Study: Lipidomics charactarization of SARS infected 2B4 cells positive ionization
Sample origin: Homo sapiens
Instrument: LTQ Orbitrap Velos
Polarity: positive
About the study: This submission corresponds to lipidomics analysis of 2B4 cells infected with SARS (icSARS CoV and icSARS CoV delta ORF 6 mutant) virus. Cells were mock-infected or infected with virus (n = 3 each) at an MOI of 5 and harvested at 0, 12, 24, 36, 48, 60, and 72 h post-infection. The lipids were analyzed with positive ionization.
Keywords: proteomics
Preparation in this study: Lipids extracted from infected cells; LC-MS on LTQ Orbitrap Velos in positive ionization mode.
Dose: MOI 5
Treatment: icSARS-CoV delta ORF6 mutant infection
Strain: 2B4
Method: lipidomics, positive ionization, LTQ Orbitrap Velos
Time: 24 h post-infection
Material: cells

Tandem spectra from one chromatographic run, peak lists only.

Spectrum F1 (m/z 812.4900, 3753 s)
strong (>30%): 184.0134 418.4308 436.4379 627.5414
medium (5-30%): 417.4420 419.4478 420.5078 435.4544 437.4367 438.4389 631.6157 752.5391 753.5718 795.4713

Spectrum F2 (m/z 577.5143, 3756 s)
strong (>30%): 577.5109
medium (5-30%): 239.1422 247.1819 265.2009 321.2476 503.4951
weak (<5%): 135.0408 149.0686 151.1367 165.0735 237.1608 341.2399 521.4174 568.9612

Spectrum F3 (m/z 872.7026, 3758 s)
strong (>30%): 184.0076
medium (5-30%): 687.6556 710.7512 854.6816

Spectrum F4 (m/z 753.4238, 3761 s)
strong (>30%): 361.3163 379.3558 392.2672 393.2944 735.6183
medium (5-30%): 339.9626 362.2441 364.2583 365.2358 389.2968 390.2600 612.5709 734.8474 736.4088

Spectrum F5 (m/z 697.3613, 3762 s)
strong (>30%): 323.2763 678.7039 679.6844 680.3422
medium (5-30%): 305.2712 339.9859 573.4747
weak (<5%): 311.3200 599.6100

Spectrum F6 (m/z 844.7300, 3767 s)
strong (>30%): 184.0161
medium (5-30%): 184.9792 659.6483 703.7249 825.7597 826.7703

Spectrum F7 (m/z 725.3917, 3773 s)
strong (>30%): 351.3247 362.2431 364.2327 365.2440 666.4996 707.5953
medium (5-30%): 333.4086 339.9547 361.2438 601.5730 627.5519 682.5356 706.8394 708.3735

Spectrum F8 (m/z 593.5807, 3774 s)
strong (>30%): 169.1754 183.1759 197.1628 211.1411 225.1671 281.2635 297.2391 309.3183 319.3266 337.3808 575.6087 585.1251
medium (5-30%): 141.0412 155.1177

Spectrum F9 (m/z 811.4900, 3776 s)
strong (>30%): 417.4406 418.4359 419.4311 435.4371 436.4464 437.4459 794.4684
medium (5-30%): 183.9963 339.9513 341.9674 630.6464 751.5282 752.5499 793.6016

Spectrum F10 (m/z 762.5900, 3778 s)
strong (>30%): 184.0036 577.5227
medium (5-30%): 184.9907 186.0094 621.5989
weak (<5%): 378.2530

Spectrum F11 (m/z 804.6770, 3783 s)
strong (>30%): 184.0008 605.5521
medium (5-30%): 420.2434 619.5615 663.6223 745.5175

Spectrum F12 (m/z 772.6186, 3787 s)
strong (>30%): 184.0317
medium (5-30%): 631.6055 729.5300

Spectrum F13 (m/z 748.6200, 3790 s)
strong (>30%): 184.0178 364.2363 385.2586
medium (5-30%): 185.0030 390.2621 607.5720 730.5398
weak (<5%): 705.4270

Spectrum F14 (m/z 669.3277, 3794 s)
strong (>30%): 295.2373 650.6720 651.6615 652.3097
medium (5-30%): 277.2263 339.9297 544.5516 545.5563

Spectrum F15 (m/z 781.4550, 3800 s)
strong (>30%): 389.3919 407.3823
medium (5-30%): 339.9720 392.2924 640.5973 721.5234 722.5184 763.8410 764.4632
weak (<5%): 184.0179 393.2930 656.6830

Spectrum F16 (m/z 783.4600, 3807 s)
strong (>30%): 184.0486 723.5339 724.5409
medium (5-30%): 407.4174 408.4591 409.4246 599.5532 600.5582 642.6328 766.5475
weak (<5%): 185.0610 391.4495 725.3927

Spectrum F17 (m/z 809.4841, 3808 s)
strong (>30%): 417.4187 435.4352
medium (5-30%): 184.0099 339.9619 749.5083 750.5202 791.8004 792.4648

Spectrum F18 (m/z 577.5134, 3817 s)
strong (>30%): 577.5193
medium (5-30%): 239.1797 247.1902 265.2072 321.2557 503.4828
weak (<5%): 135.0114 137.0454 149.0885 151.0974 221.1779 237.1737 559.5621 568.9550

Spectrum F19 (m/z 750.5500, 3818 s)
strong (>30%): 364.2420 387.2863 390.2628 392.3580 732.5756
medium (5-30%): 184.0103 359.3232 361.2585 365.3556 609.6223
weak (<5%): 707.4695

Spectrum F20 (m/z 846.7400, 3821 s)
strong (>30%): 183.9845
medium (5-30%): 184.9760 473.4490 491.4921 575.4894 661.6030 787.6267 828.7250 829.7071
weak (<5%): 705.7195

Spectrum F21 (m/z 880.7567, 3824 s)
strong (>30%): 579.5094 605.5856
medium (5-30%): 553.4844 581.5137 863.6557

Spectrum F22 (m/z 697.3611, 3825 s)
strong (>30%): 323.2635 678.7193 679.6957 680.3326
medium (5-30%): 305.2374 339.9733 573.5143
weak (<5%): 311.3727 599.5920

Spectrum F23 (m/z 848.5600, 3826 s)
strong (>30%): 474.5056 491.5112 492.5261
medium (5-30%): 184.0008 185.0015 321.9882 473.5210 549.5775 575.6046 577.4957 663.6349 747.5370 830.6041 831.5779

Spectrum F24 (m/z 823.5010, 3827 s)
strong (>30%): 431.4366 449.4281
medium (5-30%): 184.0250 339.9732 523.4383 550.4835 551.5679 552.6062 682.6128 763.5273 764.6416 765.6105 805.7395 806.5458

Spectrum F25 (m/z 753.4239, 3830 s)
strong (>30%): 361.2987 379.3477 392.2828 393.2928 735.6873
medium (5-30%): 340.0023 362.2689 364.2620 365.2626 389.3164 390.2935 612.6536 710.6435 736.4850

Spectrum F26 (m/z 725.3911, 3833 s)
strong (>30%): 351.3298 362.2696 364.2351 365.2664 666.5259 707.7750 708.4619
medium (5-30%): 333.3126 340.0038 361.2573 627.6412 682.5531 706.7854
weak (<5%): 601.5071

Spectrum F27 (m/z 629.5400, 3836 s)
strong (>30%): 341.2699 342.2568
medium (5-30%): 267.2621 271.1767 289.1978 343.2716 345.2436
weak (<5%): 611.5927

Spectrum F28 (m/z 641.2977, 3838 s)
strong (>30%): 267.2132 624.1174
medium (5-30%): 255.2432 283.2164 284.2325 311.2259 339.9511 355.2837 622.6946

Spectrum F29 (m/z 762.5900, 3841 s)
strong (>30%): 184.0186 577.5538
medium (5-30%): 184.9896 186.0219 621.6234

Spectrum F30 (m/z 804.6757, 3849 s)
strong (>30%): 184.0077 605.5618
medium (5-30%): 420.2119 533.4388 547.5163 549.5185 619.6227 663.6482 745.5014 786.7313 787.7443
weak (<5%): 519.5303 522.5920 559.5957

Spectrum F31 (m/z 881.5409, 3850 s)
strong (>30%): 508.5425 865.5424
medium (5-30%): 184.0088 507.5359 606.6507 607.6376 622.5422 864.5875

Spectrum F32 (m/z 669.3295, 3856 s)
strong (>30%): 295.2624 650.6933 651.6973 652.3354
medium (5-30%): 277.3188 339.9761 544.5874 545.6602
weak (<5%): 311.3553

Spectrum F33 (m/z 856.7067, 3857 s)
strong (>30%): 184.0150
medium (5-30%): 554.5298 555.4547 580.5452 581.5432 585.5444 715.6585 769.4681 770.5362 797.5227 838.7906 839.7493
weak (<5%): 547.4671 798.6121

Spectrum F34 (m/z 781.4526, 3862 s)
strong (>30%): 389.3854 407.3892
medium (5-30%): 184.0272 339.9644 392.2806 393.2817 421.3759 640.5789 721.4908 722.4829 763.7155 764.4565
weak (<5%): 420.3379 656.6664

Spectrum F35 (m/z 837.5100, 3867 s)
strong (>30%): 445.4747 463.4791
medium (5-30%): 339.9791 652.5760 778.6299 820.3986

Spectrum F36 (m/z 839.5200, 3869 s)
strong (>30%): 445.4440 446.4566 447.4517 463.4669 464.4929 465.4837 654.5737 779.6606 780.6346
medium (5-30%): 658.6695 659.6804 676.6670 821.6966 822.5353

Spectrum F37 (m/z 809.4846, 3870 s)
strong (>30%): 183.9927 417.4177 435.4335 749.5385 750.5707
medium (5-30%): 339.9637 537.5082 538.5381 625.5544 626.5519 684.7689 685.6735 791.8224 792.4943

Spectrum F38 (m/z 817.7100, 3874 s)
strong (>30%): 184.0155
medium (5-30%): 184.9758 495.4670 496.4639 550.5306 632.6815 676.6267 799.7266 800.7225
weak (<5%): 549.5394 758.6807

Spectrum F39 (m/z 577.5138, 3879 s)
strong (>30%): 577.5190
medium (5-30%): 239.1784 247.1822 265.1987 321.2563 503.4813
weak (<5%): 135.0542 137.1251 149.0845 165.1045 197.0410 237.1552 559.5220 568.9886

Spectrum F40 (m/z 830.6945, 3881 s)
strong (>30%): 184.0005 689.6528
medium (5-30%): 549.5130 575.5166 668.6465 771.6144 772.5407 813.7778
weak (<5%): 509.4861 559.5026

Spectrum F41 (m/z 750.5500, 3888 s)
strong (>30%): 364.2545 387.2893 390.2637 392.2968 732.5645
medium (5-30%): 184.0076 359.1899 361.2532 365.2962 609.6014 707.5786

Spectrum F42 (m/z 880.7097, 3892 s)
strong (>30%): 535.5052 863.6896
medium (5-30%): 183.9707 197.1181 311.3532 579.5402 605.6459 607.5966 621.4909 623.6052 636.5410 739.7986 793.5662 821.7954

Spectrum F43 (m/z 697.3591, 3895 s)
strong (>30%): 323.2778 680.1367
medium (5-30%): 305.2592 339.9622 573.6046 678.7170
weak (<5%): 311.2436

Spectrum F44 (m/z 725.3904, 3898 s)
strong (>30%): 351.3000 362.2392 364.2178 365.2128 666.4864 707.6052 708.3550
medium (5-30%): 333.2778 339.9702 361.2363 627.5569 682.4868 706.7670
weak (<5%): 601.6293

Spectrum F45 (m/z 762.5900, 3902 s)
strong (>30%): 184.0199 577.5571
medium (5-30%): 185.0088 186.0244
weak (<5%): 378.2473

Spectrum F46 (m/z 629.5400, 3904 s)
strong (>30%): 341.2848 342.2716
medium (5-30%): 271.1860 289.2003 343.2957 345.2433 611.4941
weak (<5%): 267.2021

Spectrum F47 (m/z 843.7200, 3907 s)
strong (>30%): 184.0006 524.4805 825.7164
medium (5-30%): 392.2882 393.2744 459.2071 496.5861 505.2492 506.1900 523.5024 578.5256 598.5107 784.5835 826.7354

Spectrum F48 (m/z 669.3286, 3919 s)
strong (>30%): 295.2485 650.6635 651.6506 652.2940
medium (5-30%): 277.2583 339.9727 545.4741
weak (<5%): 544.5391

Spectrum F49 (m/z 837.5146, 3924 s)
strong (>30%): 445.4575 463.4834 652.5818 778.6497
medium (5-30%): 184.0110 340.0711 565.5464 777.6158 820.3201
weak (<5%): 563.5349 651.6341

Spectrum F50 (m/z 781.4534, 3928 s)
strong (>30%): 389.3592 407.3625 495.4880 496.4275 507.4433 508.4385 509.4468 510.4464 522.4727 524.4608 535.4592 536.4555 564.4879 764.5455

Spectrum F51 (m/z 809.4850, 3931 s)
strong (>30%): 417.4216 435.4449 749.5361
medium (5-30%): 183.9976 339.9525 535.5732 536.5153 537.4991 538.5216 549.5621 550.5981 750.5455 791.8779 792.5555

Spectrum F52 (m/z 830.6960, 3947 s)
strong (>30%): 183.9941 689.6716
medium (5-30%): 668.6683 771.5279
weak (<5%): 631.6920

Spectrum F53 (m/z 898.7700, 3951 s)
strong (>30%): 881.7529
medium (5-30%): 549.5086 550.4946 551.5018 576.5173 577.5302 598.4987 599.5053 624.5407 625.5165 626.5278 627.5334 652.5527 653.5651

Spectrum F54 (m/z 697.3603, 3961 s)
strong (>30%): 323.2762 680.1934
medium (5-30%): 305.2796 339.9932 573.5867 678.6482

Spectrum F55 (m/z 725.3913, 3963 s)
strong (>30%): 351.3391 364.2475 365.2550 666.5012 707.7941 708.5352
medium (5-30%): 333.3188 339.9973 361.2409 362.2782 627.6217 682.5994 706.8872

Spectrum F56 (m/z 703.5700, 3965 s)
strong (>30%): 184.0482
medium (5-30%): 364.2435 365.2600 685.6088
weak (<5%): 340.2784

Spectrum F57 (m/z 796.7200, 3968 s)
strong (>30%): 496.4943 497.4894 522.5185 523.5193 524.5214 525.5178 550.5502 551.5259 579.5670
medium (5-30%): 495.4948 521.5156 549.5414 578.5729 779.7653

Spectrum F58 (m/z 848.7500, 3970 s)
strong (>30%): 548.5251 549.5189 575.5641 576.5562 577.5543 831.7783
medium (5-30%): 547.5289 550.5353 551.5268 602.5673 603.5692 604.5808 605.5813 830.7949

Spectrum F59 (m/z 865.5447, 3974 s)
strong (>30%): 473.5068 491.4781
medium (5-30%): 339.9462 806.6299 848.3459

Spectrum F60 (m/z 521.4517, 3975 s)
strong (>30%): 521.4466
medium (5-30%): 135.0304 183.1159 211.1188 219.1346 237.1517 264.2050 265.1995 285.1900 502.4857 503.4988
weak (<5%): 121.0090 123.0443 247.1825

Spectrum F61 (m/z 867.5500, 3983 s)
strong (>30%): 473.4818 475.5217 491.4897 492.5243 493.5284
medium (5-30%): 339.9451 340.9832 341.9715 474.5421 782.6000 807.7474 808.7045 849.7253 850.5484

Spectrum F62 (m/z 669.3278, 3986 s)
strong (>30%): 295.2526 652.1320
medium (5-30%): 277.2865 283.3230 311.3172 339.9917 544.5563 545.5790 650.6624

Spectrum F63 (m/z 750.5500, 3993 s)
strong (>30%): 364.2390 387.2863 390.2504 392.2655 732.5959
medium (5-30%): 184.0615 359.2534 361.2505 365.3129 609.5328

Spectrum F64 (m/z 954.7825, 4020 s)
strong (>30%): 954.7939
medium (5-30%): 609.5530 625.6057 626.6392 671.6036 672.5151 697.5452 937.8120
weak (<5%): 351.2444 623.5430 627.5156 670.5383 673.5225 698.6115

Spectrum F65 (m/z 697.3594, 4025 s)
strong (>30%): 323.2903 680.2206
medium (5-30%): 305.2745 339.9747 573.5369 678.8236
weak (<5%): 311.2794 599.5660

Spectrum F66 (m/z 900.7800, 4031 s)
strong (>30%): 883.7662
medium (5-30%): 550.5035 551.4915 577.5331 578.5237 579.5336 600.5069 601.5368 626.5142 627.5200 629.5862 865.7734
weak (<5%): 553.4927 628.5613

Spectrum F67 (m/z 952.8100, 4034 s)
strong (>30%): 653.5732 935.8250
medium (5-30%): 603.5485 604.5676 605.5522 651.5436 652.5771 917.8065

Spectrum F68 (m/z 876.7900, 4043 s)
strong (>30%): 576.5424 577.5054 604.5628 605.5376 859.7712
medium (5-30%): 575.5424 603.5770
weak (<5%): 578.2681

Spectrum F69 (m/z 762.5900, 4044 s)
strong (>30%): 184.0186
medium (5-30%): 185.0082 185.9834 577.5604

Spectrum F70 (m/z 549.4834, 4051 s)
strong (>30%): 265.2000 549.4909
medium (5-30%): 211.1159 237.1568 239.1568 247.1920 285.1912 321.2543
weak (<5%): 123.0375 135.0371 137.0551 149.0542 313.2306 475.4431

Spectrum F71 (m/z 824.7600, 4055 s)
strong (>30%): 523.5272 524.5213 525.5044 550.5302 551.5172 578.5760 579.5349
medium (5-30%): 549.5300 552.5348 553.5460 577.5711 580.2504 807.7865
weak (<5%): 806.7726

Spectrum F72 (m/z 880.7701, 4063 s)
strong (>30%): 535.5114 597.5043 598.4984 623.5387 863.7486
medium (5-30%): 576.5583 599.5308 600.5235 609.5494 621.5798 624.5317 625.5525 626.5370 821.7404

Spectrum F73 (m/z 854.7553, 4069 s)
strong (>30%): 509.5289 571.5158 597.5308 599.5505 837.7738
medium (5-30%): 572.5117 573.4928 598.5347 600.5446 609.5638 625.5610
weak (<5%): 311.2102 595.4780 626.6021

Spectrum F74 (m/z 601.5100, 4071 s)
strong (>30%): 263.1814 265.2074 319.2371 339.2632 527.4835 545.4967
medium (5-30%): 149.0452 163.0829 245.1645 247.1954 321.2676 337.2409 509.4653 583.5298

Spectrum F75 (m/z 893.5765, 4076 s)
strong (>30%): 501.5298 519.5511
medium (5-30%): 339.9347 611.5601 876.5710
weak (<5%): 636.6424

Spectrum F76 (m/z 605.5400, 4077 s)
strong (>30%): 265.2099 267.2258
medium (5-30%): 135.1028 151.0992 247.1912 249.2162 266.2043 321.2460 341.2849 531.5338 549.5538
weak (<5%): 137.0565 149.0828 323.3366

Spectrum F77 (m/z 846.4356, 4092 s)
strong (>30%): 184.0325 547.5654 549.5346 563.7551 573.5876 575.5298 577.6005 589.5984 661.6442 828.8919 829.7545
medium (5-30%): 601.5102 603.5726 827.9628

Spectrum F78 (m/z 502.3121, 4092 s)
strong (>30%): 361.3727 485.3444
medium (5-30%): 415.2408 432.3969 446.2934 484.5014
weak (<5%): 387.3330 404.3471 442.3492 466.1619

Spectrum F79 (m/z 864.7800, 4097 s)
strong (>30%): 564.5536 565.5360 578.5626 579.5618 590.5594 591.5515 847.8147
medium (5-30%): 563.5486 577.5670 589.5639 592.5533 593.5300 604.5669 605.5875

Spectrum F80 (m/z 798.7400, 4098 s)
strong (>30%): 524.5297 525.5094 552.5643 553.5678
medium (5-30%): 496.5167 497.4785 523.5320 551.5529
weak (<5%): 526.1714

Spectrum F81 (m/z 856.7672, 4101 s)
strong (>30%): 509.5054 839.7834
medium (5-30%): 535.5203 597.5078 599.5070 611.5626
weak (<5%): 184.0011

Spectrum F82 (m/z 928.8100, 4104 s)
strong (>30%): 911.8681
medium (5-30%): 577.5983 578.5773 579.5704 628.6194 629.6052 654.6219 655.6133 893.8696
weak (<5%): 627.5916

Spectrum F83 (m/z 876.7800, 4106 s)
strong (>30%): 577.5426 602.5496 603.5433 859.7949
medium (5-30%): 551.5220 552.5168 553.5219 575.5209 576.5367 578.5339 579.5386 601.5540 605.5543 841.7844

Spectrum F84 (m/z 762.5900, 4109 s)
strong (>30%): 184.0071
medium (5-30%): 185.0003 186.0029 577.5353

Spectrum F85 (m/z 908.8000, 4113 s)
strong (>30%): 184.0719 311.2348 312.2362 603.5306 604.5312 626.5178
medium (5-30%): 114.9749 283.0141 286.9882 420.7070 478.0344 580.5286 625.5154 775.1508

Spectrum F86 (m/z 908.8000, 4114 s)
strong (>30%): 626.5374 908.7910
medium (5-30%): 311.2543 579.5964 580.5966 624.5287 625.5197 648.7391 649.6007 651.6268 891.7053
weak (<5%): 282.9984 652.5505 890.6497

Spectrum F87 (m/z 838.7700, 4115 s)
strong (>30%): 538.5248 539.5235 552.5410 553.5385 564.5367 565.5339 579.5571
medium (5-30%): 537.5303 551.5281 563.5374 578.5552 593.5593 653.5502 821.7927

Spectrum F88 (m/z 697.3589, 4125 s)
strong (>30%): 323.2856 680.1911
medium (5-30%): 305.2840 311.3244 339.9601 678.9953
weak (<5%): 599.5968

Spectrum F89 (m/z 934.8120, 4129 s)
strong (>30%): 934.8127
medium (5-30%): 589.5081 626.6389 651.5464 652.5536 674.6886 675.5789 917.8392
weak (<5%): 283.0044 311.2537 635.5241 649.6046 650.6361 653.5962

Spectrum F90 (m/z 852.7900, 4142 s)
strong (>30%): 552.5654 553.5300 577.5908 578.5752 579.5280
medium (5-30%): 550.5526 551.5590 606.5975 607.5859 834.7943 835.8091
weak (<5%): 580.2236

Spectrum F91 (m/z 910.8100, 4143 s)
strong (>30%): 580.5464 626.5272 650.5658 654.6830 910.8207
medium (5-30%): 282.9917 313.3166 579.5421 625.5515 627.5295 628.6359 649.5177 892.8215 893.8705
